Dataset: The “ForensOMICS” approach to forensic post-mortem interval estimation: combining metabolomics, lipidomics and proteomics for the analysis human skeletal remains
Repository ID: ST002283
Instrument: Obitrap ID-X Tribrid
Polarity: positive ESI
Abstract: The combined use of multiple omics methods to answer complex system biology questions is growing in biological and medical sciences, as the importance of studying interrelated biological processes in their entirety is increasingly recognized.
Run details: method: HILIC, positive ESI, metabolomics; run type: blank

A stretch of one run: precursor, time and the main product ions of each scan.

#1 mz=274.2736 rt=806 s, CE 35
274.2736 (100), 210.8148 (8), 202.8159 (9), 116.0482 (10), 88.0671 (9)

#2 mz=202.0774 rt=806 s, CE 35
202.0773 (100), 102.0909 (4), 85.0648 (4), 62.0598 (4)

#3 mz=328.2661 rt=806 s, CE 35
304.2297 (30), 283.1743 (24), 133.0855 (34), 117.0726 (29), 98.9838 (68), 93.0364 (100), 89.0593 (29), 75.0258 (48), 72.1041 (14)

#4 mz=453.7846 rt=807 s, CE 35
449.9652 (100), 280.3391 (90), 146.1003 (94), 113.0032 (81), 92.0643 (82)

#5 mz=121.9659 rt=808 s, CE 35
101.8799 (56), 94.0649 (69), 93.0572 (87), 80.9974 (55), 80.0492 (89), 62.9288 (100)

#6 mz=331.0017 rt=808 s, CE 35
176.9891 (8), 174.9914 (8), 140.0022 (7), 98.9838 (100), 64.0382 (6)

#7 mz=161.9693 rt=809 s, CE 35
150.5728 (90), 138.9918 (87), 108.8872 (87), 101.2640 (100), 77.3083 (84), 72.4544 (75), 66.0096 (84)

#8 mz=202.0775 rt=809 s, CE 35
202.0773 (100), 134.8359 (3), 102.0911 (3), 98.0464 (3)

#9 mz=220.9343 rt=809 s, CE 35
138.1424 (20), 138.0086 (23), 120.9996 (23), 90.9763 (100), 68.0772 (24), 58.0649 (32)

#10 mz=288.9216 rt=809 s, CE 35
220.9341 (30), 173.1143 (25), 171.1376 (88), 90.9764 (90), 58.0484 (22), 57.0696 (100)

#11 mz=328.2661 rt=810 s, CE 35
298.8685 (19), 283.1735 (25), 265.1742 (16), 240.7283 (17), 193.9930 (16), 133.0859 (24), 117.0725 (48), 112.9022 (15), 98.9838 (89), 95.9210 (16), 93.0364 (100), 89.0595 (30), 75.0258 (57)

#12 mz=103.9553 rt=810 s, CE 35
62.9288 (100), 62.0872 (18), 58.0649 (39), 55.9830 (18)

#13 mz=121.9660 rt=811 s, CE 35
94.0647 (100), 86.0372 (59), 84.1072 (54), 72.0492 (70), 62.9288 (99)

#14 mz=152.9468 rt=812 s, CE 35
133.1300 (20), 130.0164 (93), 127.8827 (20), 107.0005 (100), 102.0215 (70), 88.9899 (42)

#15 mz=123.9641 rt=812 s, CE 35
93.0080 (82), 64.9269 (100)

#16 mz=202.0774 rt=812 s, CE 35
202.0771 (100), 102.0907 (5), 58.0045 (3)

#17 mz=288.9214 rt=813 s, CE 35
251.1692 (22), 237.2822 (23), 217.9669 (22), 207.1314 (24), 171.1374 (67), 92.9742 (22), 90.9762 (100), 57.9868 (22), 57.0696 (77)

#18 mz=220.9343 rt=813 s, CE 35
116.9741 (30), 116.8819 (30), 90.9763 (100), 82.1080 (26), 71.0733 (30), 58.0650 (31)

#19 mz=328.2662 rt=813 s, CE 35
319.2175 (14), 304.2285 (24), 283.1742 (18), 163.1194 (13), 133.0856 (27), 117.0726 (30), 98.9838 (59), 93.0363 (100), 89.0594 (30), 75.0259 (34), 69.9130 (16), 68.9435 (13)

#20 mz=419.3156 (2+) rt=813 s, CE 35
787.0283 (26), 744.0607 (28), 468.3575 (29), 381.1692 (31), 350.8916 (32), 315.4461 (23), 282.9042 (31), 207.2339 (24), 185.2477 (24), 173.4561 (22), 149.0229 (100), 146.3619 (18), 128.1447 (18), 128.0476 (20), 125.2399 (19), 108.3426 (14), 97.7520 (14), 90.9761 (18)

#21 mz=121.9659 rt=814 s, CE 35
94.0648 (53), 93.0571 (100), 80.0491 (69), 62.9289 (81), 50.9428 (45), 50.0374 (42)

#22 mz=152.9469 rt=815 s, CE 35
130.0163 (90), 107.0004 (100), 102.0217 (80), 98.9794 (28)

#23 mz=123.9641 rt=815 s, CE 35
112.0391 (100), 108.1025 (74), 58.9333 (76)

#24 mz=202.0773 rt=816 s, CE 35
202.0772 (100), 102.0909 (7), 85.9845 (3), 85.8661 (3), 53.0170 (3)

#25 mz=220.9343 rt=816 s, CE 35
192.9491 (37), 117.0695 (39), 106.0788 (27), 90.9763 (100), 55.0248 (26), 53.9822 (27)

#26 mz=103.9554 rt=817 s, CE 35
62.9307 (37), 62.9288 (100), 58.0650 (35)

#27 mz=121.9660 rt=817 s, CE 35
93.0570 (100), 86.0538 (59), 80.0492 (68)

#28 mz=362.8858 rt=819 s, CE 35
289.6874 (11), 268.1761 (11), 266.4461 (13), 196.6161 (11), 192.7623 (14), 173.4667 (25), 173.4576 (100), 143.6863 (11), 134.2213 (13), 96.0554 (11), 92.7085 (11), 87.4633 (11), 65.6752 (10)

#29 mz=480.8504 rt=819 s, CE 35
350.8916 (64), 348.9872 (42), 319.0060 (48), 282.9043 (100), 282.1037 (45), 263.1353 (47), 232.9270 (61), 168.0643 (45), 166.9339 (45), 159.8606 (48), 157.0907 (41), 94.9098 (43), 90.9764 (77), 76.0334 (44)

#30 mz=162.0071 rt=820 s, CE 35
134.6412 (100), 113.4446 (94), 73.2317 (91), 73.0573 (94), 67.6961 (97), 60.7199 (94), 57.3505 (91), 56.2523 (93)
